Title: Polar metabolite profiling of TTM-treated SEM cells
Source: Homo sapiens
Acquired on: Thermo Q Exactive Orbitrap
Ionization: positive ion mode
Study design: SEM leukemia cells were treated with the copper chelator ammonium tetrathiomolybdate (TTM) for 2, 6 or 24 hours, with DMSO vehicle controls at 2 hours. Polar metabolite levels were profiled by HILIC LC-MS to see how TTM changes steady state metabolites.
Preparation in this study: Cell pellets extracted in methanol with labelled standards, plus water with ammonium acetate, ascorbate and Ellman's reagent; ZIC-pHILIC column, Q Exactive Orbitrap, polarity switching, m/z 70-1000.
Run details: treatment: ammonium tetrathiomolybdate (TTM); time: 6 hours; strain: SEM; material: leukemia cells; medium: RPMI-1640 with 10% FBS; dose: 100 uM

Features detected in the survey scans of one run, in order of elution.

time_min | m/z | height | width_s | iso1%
3.98 | 258.081 | 2.1e5 | 40 | -
3.98 | 251.047 | 1.5e5 | 15 | -
3.98 | 792.555 | 1.4e5 | 10 | -
3.98 | 448.364 | 1.4e5 | 15 | -
3.98 | 253.083 | 1.4e5 | 14 | -
3.98 | 72.081 | 1.2e5 | 33 | -
3.98 | 194.085 | 1.2e5 | 10 | -
3.98 | 193.002 | 1.1e5 | 7 | -
3.98 | 775.606 | 1.0e5 | 10 | -
3.98 | 198.150 | 1.0e5 | 9 | -
4.00 | 143.074 | 6.0e5 | 13 | -
4.00 | 143.091 | 3.4e5 | 15 | -
4.00 | 424.365 | 1.6e5 | 28 | -
4.00 | 238.093 | 1.4e5 | 15 | -
4.00 | 833.590 | 1.4e5 | 18 | -
4.00 | 190.050 | 1.3e5 | 10 | -
4.00 | 468.390 | 1.2e5 | 7 | -
4.00 | 173.045 | 1.1e5 | 8 | -
4.00 | 136.087 | 1.1e5 | 7 | -
4.00 | 157.094 | 9.8e4 | 8 | -
4.01 | 144.175 | 2.8e5 | 13 | -
4.01 | 182.093 | 1.9e5 | 26 | -
4.01 | 272.125 | 1.2e5 | 62 | -
4.01 | 193.061 | 1.1e5 | 11 | -
4.03 | 220.082 | 4.8e5 | 25 | -
4.03 | 442.039 | 4.6e5 | 76 | -
4.03 | 296.132 | 2.0e5 | 20 | -
4.03 | 80.050 | 1.6e5 | 30 | -
4.03 | 94.053 | 1.4e5 | 7 | -
4.03 | 141.103 | 1.2e5 | 14 | -
4.03 | 291.253 | 1.1e5 | 15 | -
4.05 | 221.060 | 3.7e5 | 14 | -
4.05 | 259.045 | 2.2e5 | 32 | -
4.05 | 224.092 | 1.2e5 | 29 | -
4.05 | 208.061 | 9.5e4 | 11 | -
4.07 | 187.072 | 2.7e5 | 21 | -
4.07 | 870.949 | 2.2e5 | 52 | -
4.07 | 428.953 | 1.6e5 | 8 | -
4.07 | 214.119 | 1.4e5 | 33 | -
4.07 | 194.082 | 1.2e5 | 29 | -
4.07 | 126.068 | 1.1e5 | 7 | -
4.09 | 176.092 | 6.9e5 | 25 | -
4.09 | 166.098 | 2.0e5 | 39 | -
4.11 | 200.092 | 8.6e5 | 53 | -
4.11 | 294.114 | 2.6e5 | 17 | -
4.11 | 143.093 | 2.2e5 | 16 | -
4.11 | 130.050 | 2.0e5 | 43 | -
4.11 | 143.069 | 1.7e5 | 14 | -
4.11 | 210.134 | 1.6e5 | 10 | -
4.11 | 86.060 | 1.5e5 | 6 | -
4.11 | 256.130 | 1.5e5 | 60 | -
4.11 | 730.540 | 1.1e5 | 16 | -
4.11 | 281.140 | 1.0e5 | 8 | -
4.11 | 296.077 | 1.0e5 | 11 | -
4.11 | 403.306 | 9.8e4 | 13 | -
4.11 | 735.575 | 9.6e4 | 17 | -
4.13 | 295.110 | 9.0e5 | 18 | 20
4.13 | 282.098 | 1.3e5 | 33 | -
4.13 | 148.087 | 1.2e5 | 16 | -
4.13 | 142.070 | 1.1e5 | 10 | -
4.13 | 96.045 | 9.1e4 | 13 | -
4.15 | 157.069 | 4.0e5 | 36 | -
4.15 | 184.109 | 3.4e5 | 23 | -
4.15 | 871.946 | 1.9e5 | 40 | -
4.15 | 136.062 | 1.8e5 | 17 | -
4.17 | 164.082 | 2.5e5 | 16 | -
4.17 | 254.114 | 2.0e5 | 14 | -
4.17 | 155.107 | 1.3e5 | 6 | -
4.17 | 193.062 | 1.1e5 | 8 | -
4.17 | 329.143 | 9.2e4 | 10 | -
4.19 | 158.191 | 3.9e5 | 44 | -
4.19 | 205.065 | 2.4e5 | 18 | -
4.19 | 791.969 | 2.3e5 | 8 | -
4.21 | 169.069 | 1.5e5 | 24 | -
4.21 | 293.196 | 1.4e5 | 34 | -
4.21 | 247.101 | 1.2e5 | 30 | -
4.21 | 366.076 | 1.2e5 | 10 | -
4.21 | 271.130 | 9.8e4 | 8 | -
4.21 | 205.086 | 9.1e4 | 18 | -
4.23 | 492.987 | 2.3e5 | 97 | -
4.23 | 128.071 | 2.0e5 | 51 | -
4.24 | 202.108 | 2.9e5 | 47 | -
4.24 | 184.097 | 1.6e5 | 34 | -
4.24 | 412.938 | 1.3e5 | 6 | -
4.24 | 188.112 | 1.1e5 | 7 | -
4.26 | 122.060 | 4.0e5 | 18 | -
4.26 | 137.060 | 9.8e4 | 10 | -
4.26 | 166.050 | 9.8e4 | 11 | -
4.30 | 191.082 | 3.3e5 | 22 | -
4.30 | 272.113 | 2.2e5 | 22 | -
4.30 | 330.119 | 1.6e5 | 23 | -
4.30 | 84.064 | 1.2e5 | 29 | -
4.30 | 290.124 | 1.1e5 | 9 | -
4.30 | 185.045 | 1.1e5 | 43 | -
4.30 | 254.103 | 1.0e5 | 9 | -
4.32 | 200.056 | 9.4e5 | 53 | 12
4.32 | 241.155 | 4.6e5 | 20 | -
4.32 | 328.140 | 4.3e5 | 40 | -
4.32 | 265.082 | 1.5e5 | 22 | -
4.32 | 130.063 | 1.2e5 | 10 | -
4.32 | 150.075 | 1.1e5 | 8 | -
4.32 | 253.082 | 1.0e5 | 9 | -
4.34 | 158.082 | 3.1e5 | 32 | -
4.34 | 310.129 | 2.4e5 | 37 | -
4.34 | 246.117 | 2.1e5 | 36 | -
4.34 | 223.072 | 1.2e5 | 11 | -
4.36 | 182.045 | 3.2e5 | 64 | -
4.36 | 135.056 | 3.2e5 | 22 | -
4.36 | 115.076 | 1.1e5 | 9 | -
4.36 | 281.140 | 9.6e4 | 13 | -
4.38 | 243.062 | 1.5e5 | 33 | -
4.40 | 229.155 | 1.4e5 | 28 | -
4.42 | 158.065 | 9.5e4 | 9 | -
4.44 | 221.122 | 5.9e5 | 49 | -
4.45 | 221.056 | 2.8e5 | 34 | -
4.45 | 227.084 | 2.7e5 | 47 | -
4.47 | 117.066 | 2.9e5 | 13 | -
4.47 | 136.064 | 2.0e5 | 20 | -
4.47 | 193.061 | 1.4e5 | 13 | -
4.49 | 202.085 | 3.3e5 | 43 | -
4.49 | 136.040 | 9.5e4 | 21 | -
4.51 | 72.081 | 1.1e5 | 7 | -
4.53 | 166.070 | 2.1e5 | 23 | -
4.53 | 413.954 | 1.2e5 | 12 | -
4.55 | 233.093 | 3.1e5 | 22 | -
4.55 | 246.171 | 1.2e5 | 20 | -
4.55 | 207.018 | 1.0e5 | 13 | -
4.55 | 90.092 | 9.9e4 | 20 | -
4.57 | 186.088 | 7.2e5 | 18 | -
4.57 | 89.997 | 7.0e5 | 45 | -
4.57 | 224.056 | 6.2e5 | 39 | -
4.57 | 89.996 | 5.3e5 | 55 | -
4.57 | 414.030 | 5.3e5 | 57 | -
4.57 | 270.117 | 3.6e5 | 48 | -
4.57 | 414.044 | 3.5e5 | 40 | -
4.57 | 103.055 | 2.7e5 | 34 | -
4.57 | 417.998 | 2.4e5 | 15 | -
4.57 | 158.090 | 1.9e5 | 15 | -
4.57 | 190.098 | 1.5e5 | 59 | -
4.59 | 221.093 | 8.2e5 | 51 | -
4.59 | 128.102 | 6.4e5 | 18 | -
4.59 | 111.081 | 5.3e5 | 37 | -
4.59 | 108.045 | 2.7e5 | 14 | -
4.59 | 170.118 | 1.2e5 | 31 | -
4.59 | 190.087 | 1.2e5 | 12 | -
4.59 | 130.087 | 1.0e5 | 15 | -
4.59 | 331.003 | 9.8e4 | 20 | -
4.59 | 325.103 | 9.6e4 | 6 | -
4.59 | 270.316 | 9.6e4 | 13 | -
4.61 | 124.087 | 6.9e5 | 14 | -
4.61 | 201.095 | 2.3e5 | 28 | -
4.61 | 199.117 | 1.2e5 | 18 | -
4.61 | 293.196 | 1.1e5 | 12 | -
4.63 | 206.045 | 1.9e5 | 30 | -
4.63 | 140.080 | 1.6e5 | 26 | -
4.63 | 155.107 | 1.1e5 | 36 | -
4.63 | 147.092 | 1.1e5 | 20 | -
4.65 | 152.108 | 1.5e5 | 38 | -
4.70 | 413.962 | 2.0e5 | 56 | -
4.70 | 414.981 | 1.0e5 | 10 | -
4.72 | 380.338 | 1.1e5 | 22 | -
4.74 | 379.973 | 3.5e5 | 29 | -
4.74 | 418.010 | 2.3e5 | 30 | -
4.74 | 383.219 | 1.1e5 | 36 | -
4.74 | 296.132 | 9.7e4 | 9 | -
4.76 | 380.965 | 2.4e5 | 15 | -
4.76 | 396.981 | 2.2e5 | 26 | -
4.76 | 810.058 | 1.7e5 | 45 | -
4.76 | 90.107 | 1.5e5 | 64 | -
4.76 | 152.059 | 1.0e5 | 10 | -
4.78 | 90.109 | 2.2e5 | 59 | -
4.78 | 241.028 | 2.1e5 | 28 | -
4.78 | 90.218 | 1.0e5 | 46 | -
4.80 | 413.970 | 3.8e5 | 62 | -
4.80 | 203.092 | 3.5e5 | 48 | -
4.80 | 152.082 | 2.9e5 | 34 | -
4.80 | 201.078 | 2.7e5 | 24 | -
4.80 | 103.501 | 1.8e5 | 62 | -
4.80 | 414.052 | 1.4e5 | 10 | -
4.82 | 198.088 | 2.7e5 | 49 | -
4.82 | 367.006 | 1.9e5 | 34 | -
4.82 | 814.977 | 1.6e5 | 51 | -
4.82 | 395.996 | 1.2e5 | 25 | -
4.84 | 194.093 | 1.6e5 | 60 | -
4.86 | 309.128 | 1.8e5 | 10 | -
4.86 | 166.098 | 9.8e4 | 9 | -
4.88 | 302.088 | 9.6e5 | 9 | 11
4.88 | 154.050 | 8.3e5 | 14 | -
4.88 | 180.066 | 6.6e5 | 14 | -
4.88 | 185.101 | 3.8e5 | 72 | -
4.88 | 290.088 | 3.6e5 | 14 | -
4.88 | 331.114 | 2.5e5 | 13 | -
4.88 | 403.007 | 2.2e5 | 8 | -
4.88 | 201.097 | 2.0e5 | 11 | -
4.88 | 398.066 | 1.9e5 | 9 | -
4.88 | 295.093 | 1.9e5 | 17 | -
4.88 | 400.974 | 1.8e5 | 9 | -
4.88 | 226.083 | 1.8e5 | 8 | -
4.88 | 222.077 | 1.8e5 | 23 | -
4.88 | 288.072 | 1.4e5 | 10 | -
